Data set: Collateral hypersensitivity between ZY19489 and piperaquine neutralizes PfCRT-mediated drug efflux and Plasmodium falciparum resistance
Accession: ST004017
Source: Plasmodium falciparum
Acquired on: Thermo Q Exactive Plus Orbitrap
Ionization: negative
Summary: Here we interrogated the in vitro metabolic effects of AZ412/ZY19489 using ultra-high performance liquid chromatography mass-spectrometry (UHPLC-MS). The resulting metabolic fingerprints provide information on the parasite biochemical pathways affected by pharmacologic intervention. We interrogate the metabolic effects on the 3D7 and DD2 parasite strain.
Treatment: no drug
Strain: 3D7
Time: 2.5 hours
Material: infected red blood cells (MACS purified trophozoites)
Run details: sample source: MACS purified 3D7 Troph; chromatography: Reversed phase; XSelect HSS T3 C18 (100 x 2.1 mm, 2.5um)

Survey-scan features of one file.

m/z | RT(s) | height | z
331.047 | 216 | 1.3e5 | 1
316.085 | 217 | 7.7e4 | -
293.100 | 217 | 3.0e5 | 1
128.036 | 218 | 3.9e5 | 1
102.056 | 218 | 2.7e5 | -
147.043 | 218 | 1.0e5 | -
183.971 | 219 | 7.2e4 | -
478.100 | 219 | 6.6e4 | -
201.982 | 219 | 5.5e4 | -
146.027 | 220 | 5.7e4 | -
146.059 | 221 | 6.2e4 | -
373.210 | 222 | 8.0e4 | 1
168.028 | 223 | 7.7e4 | -
214.034 | 226 | 6.1e4 | -
229.083 | 238 | 4.1e5 | 1
239.129 | 241 | 7.7e4 | -
243.099 | 241 | 5.6e4 | -
287.050 | 251 | 1.3e5 | 1
229.999 | 251 | 5.9e4 | -
214.034 | 252 | 1.0e5 | -
239.129 | 280 | 7.7e4 | -
239.129 | 291 | 7.7e4 | -
219.144 | 299 | 6.1e4 | -
219.144 | 302 | 5.5e4 | -
239.129 | 312 | 8.0e4 | -
241.012 | 320 | 1.4e5 | -
239.129 | 324 | 8.0e4 | -
225.114 | 329 | 7.2e4 | -
239.129 | 336 | 8.7e4 | 1
219.144 | 338 | 6.2e4 | -
239.129 | 338 | 8.3e4 | -
239.129 | 342 | 7.7e4 | -
219.143 | 342 | 6.1e4 | -
219.144 | 345 | 5.4e4 | -
425.082 | 348 | 2.0e5 | 1
239.129 | 348 | 8.4e4 | -
219.144 | 353 | 6.7e4 | -
280.141 | 358 | 7.1e4 | 1
239.129 | 364 | 6.7e4 | -
239.129 | 374 | 6.6e4 | -
425.082 | 380 | 6.2e4 | 1
239.129 | 384 | 6.1e4 | -
260.060 | 393 | 6.6e4 | -
246.075 | 394 | 9.6e4 | 1
239.129 | 394 | 6.9e4 | 1
547.122 | 399 | 1.1e5 | 1
267.074 | 403 | 9.7e4 | 1
239.130 | 404 | 6.2e4 | -
232.976 | 408 | 9.1e4 | -
158.939 | 408 | 7.4e4 | -
149.047 | 413 | 7.3e4 | -
467.036 | 420 | 7.9e4 | 1
239.130 | 421 | 6.0e4 | -
149.047 | 422 | 7.0e4 | -
247.094 | 422 | 4.0e5 | 1
245.044 | 424 | 6.3e4 | -
206.086 | 426 | 6.7e4 | -
155.002 | 427 | 4.7e5 | -
202.988 | 427 | 1.5e5 | 1
234.976 | 427 | 7.2e4 | -
383.115 | 428 | 1.7e5 | 1
105.017 | 428 | 8.5e4 | -
127.002 | 429 | 7.2e4 | -
96.970 | 430 | 5.2e5 | -
249.979 | 430 | 1.5e5 | -
211.002 | 431 | 2.2e5 | 1
291.990 | 431 | 1.1e5 | -
164.957 | 432 | 7.4e4 | -
174.947 | 433 | 4.3e5 | -
216.929 | 433 | 3.5e5 | -
254.959 | 433 | 1.4e5 | -
292.916 | 433 | 9.3e4 | -
159.939 | 434 | 1.2e5 | -
149.047 | 434 | 7.8e4 | -
160.936 | 434 | 4.2e5 | -
281.125 | 434 | 6.6e4 | -
161.936 | 434 | 5.8e4 | -
100.934 | 435 | 2.1e5 | -
269.924 | 435 | 7.3e4 | -
139.981 | 435 | 1.8e5 | -
149.047 | 435 | 7.8e4 | -
194.873 | 435 | 7.3e4 | -
194.966 | 436 | 9.5e4 | -
194.927 | 437 | 7.2e4 | -
159.966 | 437 | 2.6e5 | -
510.860 | 437 | 2.3e5 | -
194.973 | 437 | 5.5e4 | -
139.981 | 438 | 2.3e5 | -
158.926 | 438 | 1.6e5 | -
117.929 | 438 | 9.3e4 | -
496.864 | 439 | 4.1e5 | -
684.833 | 439 | 3.6e5 | -
398.887 | 439 | 3.0e5 | -
100.934 | 439 | 2.6e5 | -
220.943 | 439 | 1.4e5 | -
122.966 | 439 | 9.6e4 | -
96.981 | 439 | 8.6e4 | -
96.995 | 439 | 8.3e4 | -
624.803 | 439 | 7.8e4 | -
512.824 | 439 | 6.2e4 | -
300.910 | 439 | 6.0e4 | -
782.811 | 439 | 6.0e4 | -
392.906 | 439 | 2.2e5 | -
495.868 | 439 | 1.2e5 | -
757.923 | 439 | 9.1e4 | -
97.974 | 439 | 8.4e4 | -
594.841 | 439 | 6.8e4 | -
397.891 | 439 | 6.5e4 | -
156.991 | 441 | 1.7e5 | -
194.927 | 441 | 1.1e5 | -
197.895 | 441 | 9.1e4 | -
132.947 | 441 | 8.2e4 | -
176.932 | 441 | 7.0e4 | -
194.963 | 441 | 6.3e4 | -
98.974 | 441 | 4.3e5 | -
194.942 | 441 | 2.9e5 | -
139.981 | 441 | 2.4e5 | -
194.966 | 441 | 1.3e5 | -
194.930 | 441 | 9.6e4 | -
195.020 | 441 | 7.7e4 | -
194.932 | 441 | 7.3e4 | -
176.932 | 441 | 7.1e4 | -
194.975 | 441 | 6.7e4 | -
292.960 | 441 | 6.2e4 | -
194.558 | 441 | 5.7e4 | -
176.933 | 441 | 5.6e4 | -
216.929 | 442 | 1.9e5 | -
195.951 | 442 | 1.4e5 | -
194.976 | 442 | 1.1e5 | -
706.815 | 442 | 7.5e4 | -
194.874 | 442 | 6.0e4 | -
130.944 | 443 | 2.7e5 | -
159.966 | 443 | 2.5e5 | -
608.838 | 443 | 1.4e5 | -
194.928 | 444 | 6.5e4 | -
412.883 | 446 | 3.9e5 | -
526.825 | 446 | 6.7e4 | -
314.906 | 447 | 3.2e5 | -
194.943 | 447 | 9.4e4 | -
231.135 | 447 | 6.8e4 | -
428.848 | 447 | 6.1e4 | -
216.929 | 448 | 3.7e5 | -
531.127 | 448 | 8.2e4 | 1
330.871 | 448 | 6.7e4 | -
174.947 | 448 | 4.7e5 | -
232.120 | 448 | 1.5e5 | 1
204.124 | 448 | 8.1e4 | -
569.083 | 448 | 7.1e4 | -
178.973 | 450 | 3.7e5 | -
254.959 | 450 | 1.3e5 | -
304.231 | 450 | 9.5e4 | -
217.003 | 451 | 3.6e5 | 1
454.978 | 451 | 3.2e5 | 1
155.002 | 451 | 3.1e5 | -
130.944 | 451 | 2.3e5 | -
193.036 | 451 | 1.3e5 | -
115.921 | 451 | 7.8e4 | -
519.053 | 451 | 5.8e4 | -
208.953 | 451 | 7.0e4 | -
110.976 | 451 | 6.7e4 | -
134.048 | 452 | 2.4e5 | -
150.056 | 452 | 8.0e4 | -
153.016 | 453 | 5.5e5 | -
152.019 | 453 | 4.0e5 | -
289.214 | 453 | 1.8e5 | -
155.012 | 453 | 1.4e5 | -
151.023 | 453 | 1.3e5 | -
109.009 | 453 | 1.1e5 | -
310.203 | 453 | 9.7e4 | 1
345.277 | 454 | 7.6e4 | 1
142.973 | 454 | 7.1e4 | -
121.012 | 454 | 6.9e4 | -
304.116 | 454 | 6.0e4 | -
151.020 | 455 | 1.1e5 | -
219.088 | 455 | 9.3e4 | -
135.027 | 455 | 8.6e4 | -
176.038 | 455 | 2.0e5 | -
175.042 | 455 | 1.9e5 | -
154.015 | 455 | 1.1e5 | -
344.245 | 455 | 8.7e4 | 1
107.013 | 455 | 7.9e4 | -
101.005 | 455 | 7.8e4 | -
174.046 | 455 | 5.7e4 | -
228.197 | 455 | 5.6e4 | -
133.032 | 455 | 5.5e4 | -
230.177 | 456 | 2.6e5 | -
105.020 | 456 | 9.4e4 | -
150.024 | 456 | 8.8e4 | -
116.072 | 456 | 6.2e4 | -
196.027 | 456 | 6.0e4 | -
197.023 | 456 | 6.0e4 | -
429.059 | 457 | 2.1e5 | 1
127.002 | 457 | 1.7e5 | -
164.957 | 457 | 1.0e5 | -
105.017 | 457 | 8.3e4 | -
101.025 | 457 | 8.2e4 | -
239.129 | 457 | 7.1e4 | -
112.986 | 457 | 6.3e4 | -
290.089 | 457 | 6.2e4 | -
223.021 | 458 | 8.0e4 | -
159.011 | 458 | 6.1e4 | -
173.027 | 458 | 7.8e4 | -
134.048 | 459 | 3.1e5 | -
111.020 | 459 | 1.7e5 | -
149.047 | 459 | 1.3e5 | -
177.041 | 460 | 2.7e5 | 1
116.973 | 460 | 1.0e5 | -
272.090 | 460 | 9.8e4 | -
154.929 | 460 | 2.4e5 | -
156.926 | 460 | 8.2e4 | -
136.892 | 461 | 2.9e5 | -
216.093 | 461 | 7.2e4 | -
134.944 | 461 | 2.5e5 | -
135.895 | 461 | 1.0e5 | -
201.803 | 462 | 1.1e5 | -
193.816 | 462 | 5.6e4 | -
234.803 | 463 | 7.1e4 | -
236.800 | 463 | 6.2e4 | -
387.011 | 463 | 1.3e5 | 1
420.228 | 463 | 6.8e4 | 1
346.993 | 463 | 5.7e4 | -
229.012 | 465 | 2.4e5 | 1
204.092 | 466 | 2.2e5 | 1
146.033 | 466 | 9.2e4 | -
364.165 | 467 | 7.7e4 | -
260.155 | 468 | 1.5e5 | 1
274.153 | 468 | 7.7e4 | -
144.036 | 470 | 1.4e5 | -
94.925 | 470 | 1.2e5 | -
272.156 | 470 | 1.1e5 | -
92.928 | 471 | 1.7e5 | -
144.870 | 471 | 8.7e4 | -
146.867 | 471 | 8.0e4 | -
253.102 | 471 | 1.0e5 | -
233.078 | 472 | 1.0e5 | -
255.099 | 472 | 1.0e5 | -
362.168 | 472 | 7.0e4 | -
116.036 | 473 | 8.2e4 | -
157.026 | 473 | 6.3e4 | -
149.047 | 474 | 1.4e5 | -
252.881 | 474 | 6.1e4 | -
203.068 | 474 | 5.8e4 | -
186.046 | 475 | 3.0e5 | 1
134.031 | 475 | 2.4e5 | 1
180.034 | 475 | 8.8e4 | -
125.001 | 475 | 8.3e4 | -
149.043 | 475 | 6.2e4 | -
183.026 | 475 | 5.8e4 | -
179.034 | 476 | 4.4e5 | 1
133.032 | 476 | 3.7e5 | -
146.983 | 476 | 2.8e5 | -
178.038 | 476 | 2.2e5 | -
119.035 | 476 | 2.1e5 | -
114.025 | 476 | 1.9e5 | -
190.053 | 476 | 1.2e5 | -
179.056 | 476 | 1.1e5 | -
89.026 | 476 | 1.1e5 | -
148.980 | 476 | 1.1e5 | -
91.029 | 476 | 7.5e4 | -
89.033 | 476 | 7.0e4 | -
161.024 | 476 | 6.9e4 | -
205.031 | 476 | 5.8e4 | -
134.048 | 476 | 3.0e5 | -
201.039 | 476 | 2.1e5 | -
203.035 | 476 | 8.8e4 | -
132.035 | 476 | 8.3e4 | -
157.012 | 476 | 8.1e4 | -
268.984 | 476 | 7.8e4 | -
189.058 | 476 | 7.6e4 | -
228.965 | 477 | 1.3e5 | -
202.039 | 477 | 7.6e4 | -
177.039 | 477 | 5.9e4 | -
121.031 | 478 | 6.2e4 | -
105.020 | 479 | 7.9e4 | -
94.981 | 479 | 6.5e4 | -
152.019 | 480 | 2.6e5 | -
164.012 | 481 | 1.3e5 | -
185.994 | 481 | 7.7e4 | -
144.031 | 482 | 4.3e5 | 1
126.020 | 482 | 8.5e4 | -
116.973 | 483 | 1.4e5 | -
264.138 | 483 | 1.2e5 | -
153.016 | 484 | 3.4e5 | -
155.012 | 484 | 1.1e5 | -
154.015 | 484 | 8.7e4 | -
209.059 | 486 | 7.0e4 | -
133.051 | 489 | 7.5e4 | -
194.096 | 489 | 6.1e4 | -
325.116 | 489 | 9.0e4 | -
101.005 | 492 | 6.5e4 | -
211.002 | 494 | 1.5e5 | -
290.044 | 494 | 6.2e4 | -
334.034 | 494 | 4.4e5 | 1
229.012 | 496 | 2.1e5 | -
122.033 | 496 | 8.3e4 | -
110.986 | 499 | 7.4e4 | -
176.038 | 499 | 1.7e5 | -
178.973 | 500 | 8.2e4 | -
158.083 | 501 | 8.3e4 | -
196.027 | 504 | 7.0e4 | -
247.094 | 504 | 7.8e4 | -
135.046 | 505 | 4.4e5 | -
117.056 | 505 | 1.3e5 | -
223.021 | 506 | 1.6e5 | -
150.024 | 506 | 9.2e4 | -
151.020 | 509 | 1.2e5 | -
155.072 | 509 | 5.2e5 | -
127.002 | 511 | 3.6e5 | -
134.048 | 513 | 2.3e5 | -
185.044 | 514 | 8.4e4 | -
133.051 | 514 | 6.1e4 | -
203.083 | 516 | 5.5e5 | 1
197.023 | 516 | 7.4e4 | -
147.047 | 516 | 6.4e4 | -
219.144 | 519 | 8.7e4 | -
159.011 | 519 | 5.7e4 | -
134.048 | 520 | 2.4e5 | -
328.059 | 520 | 2.5e5 | 1
259.023 | 522 | 6.0e4 | -
165.039 | 523 | 5.6e4 | -
255.172 | 524 | 5.8e4 | -
141.092 | 524 | 5.0e5 | -
219.144 | 524 | 8.7e4 | -
150.056 | 524 | 7.9e4 | -
151.023 | 525 | 1.3e5 | -
239.130 | 525 | 6.7e4 | -
175.042 | 526 | 1.5e5 | -
177.022 | 527 | 7.1e4 | -
184.002 | 533 | 1.3e5 | -
219.144 | 535 | 9.0e4 | -
306.193 | 535 | 7.6e4 | -
169.049 | 537 | 6.6e4 | -
142.021 | 538 | 1.5e5 | -
209.005 | 538 | 8.5e4 | -
219.144 | 541 | 7.6e4 | -
299.007 | 545 | 5.5e4 | -
155.002 | 546 | 3.7e5 | -
165.039 | 546 | 6.4e4 | -
219.144 | 548 | 9.0e4 | -
130.051 | 548 | 6.4e4 | -
105.017 | 550 | 2.1e5 | -
100.041 | 550 | 8.9e4 | -
219.144 | 553 | 7.8e4 | -
219.144 | 555 | 8.8e4 | -
322.045 | 557 | 1.3e5 | 1
163.062 | 557 | 8.4e4 | -
146.966 | 560 | 4.7e5 | -
143.992 | 560 | 2.6e5 | -
124.984 | 560 | 1.8e5 | -
243.900 | 560 | 1.3e5 | -
219.978 | 560 | 5.7e4 | -
326.194 | 560 | 5.0e5 | 1
219.144 | 560 | 8.1e4 | -
245.895 | 561 | 5.5e4 | -
161.914 | 561 | 5.4e4 | -
88.049 | 563 | 1.2e5 | -
259.023 | 564 | 9.5e4 | -
85.029 | 564 | 6.0e4 | -
149.047 | 567 | 9.7e4 | -
134.048 | 567 | 2.1e5 | -
177.022 | 567 | 6.5e4 | -
217.004 | 568 | 4.9e5 | -
104.021 | 568 | 9.5e4 | -
151.020 | 568 | 6.5e4 | -
174.114 | 568 | 6.1e4 | -
260.187 | 568 | 5.9e4 | -
112.986 | 568 | 1.1e5 | -
204.125 | 568 | 9.1e4 | -
140.109 | 568 | 9.0e4 | -
280.177 | 568 | 8.9e4 | -
100.934 | 568 | 8.5e4 | -
150.024 | 568 | 5.4e4 | -
239.130 | 568 | 5.4e4 | -
262.167 | 569 | 5.8e4 | -
308.209 | 570 | 7.5e4 | -
130.944 | 570 | 9.3e4 | -
147.047 | 570 | 6.8e4 | -
218.140 | 582 | 5.1e5 | -
255.234 | 583 | 5.4e5 | -
149.047 | 583 | 6.0e4 | -
219.144 | 585 | 6.2e4 | -
662.605 | 586 | 3.9e5 | 1
993.659 | 587 | 1.8e5 | 2
692.115 | 587 | 5.6e4 | 1
540.055 | 587 | 3.1e5 | 1
694.131 | 587 | 1.4e5 | 1
744.108 | 587 | 8.7e4 | 1
218.140 | 588 | 5.3e5 | -
255.234 | 589 | 5.4e5 | -
171.103 | 589 | 4.0e5 | -
255.234 | 592 | 5.0e5 | -
218.140 | 595 | 5.2e5 | -
217.004 | 595 | 4.0e5 | -
226.146 | 595 | 4.0e5 | -
168.991 | 596 | 6.5e4 | -
217.004 | 598 | 4.2e5 | -
322.188 | 600 | 8.3e4 | -
219.144 | 605 | 6.2e4 | -
219.144 | 608 | 6.2e4 | -
226.146 | 609 | 4.6e5 | -
